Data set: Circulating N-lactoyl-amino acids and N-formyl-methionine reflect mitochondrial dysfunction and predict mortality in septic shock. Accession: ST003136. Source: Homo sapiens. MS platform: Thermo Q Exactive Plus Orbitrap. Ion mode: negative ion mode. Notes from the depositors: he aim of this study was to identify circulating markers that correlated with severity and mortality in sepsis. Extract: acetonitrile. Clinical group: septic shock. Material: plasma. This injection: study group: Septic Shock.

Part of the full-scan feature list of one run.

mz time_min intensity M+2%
246.008 1.46 3.2e7 4
197.155 1.46 9.6e6 -
461.033 1.46 5.0e6 -
297.244 1.46 3.0e6 -
224.062 1.46 2.9e6 -
312.823 1.46 1.7e6 -
309.970 1.46 1.6e6 -
299.259 1.46 1.3e6 -
96.960 1.46 1.3e6 -
230.013 1.48 4.0e8 4
195.139 1.48 2.0e6 -
173.987 1.49 6.0e6 5
557.246 1.49 3.5e6 9
188.002 1.49 2.4e6 4
864.577 1.49 1.5e6 -
868.607 1.49 1.5e6 21
866.591 1.49 1.1e6 -
181.992 1.51 6.4e7 4
93.035 1.51 2.5e7 -
260.024 1.51 1.9e7 5
205.124 1.51 8.5e6 -
159.118 1.51 7.8e6 -
171.139 1.51 4.5e6 -
250.014 1.51 4.0e6 4
101.061 1.51 3.9e6 -
115.040 1.51 3.4e6 -
167.108 1.51 2.4e6 -
183.139 1.51 1.9e6 -
241.181 1.51 1.5e6 -
200.039 1.51 1.4e6 -
137.024 1.53 2.3e8 1
293.176 1.53 4.9e6 -
840.576 1.53 4.4e6 -
192.981 1.53 2.6e6 -
193.123 1.53 1.8e6 -
376.188 1.53 1.3e6 -
150.056 1.55 1.5e8 -
230.078 1.55 4.8e7 1
126.031 1.55 3.2e7 -
170.057 1.55 1.4e7 -
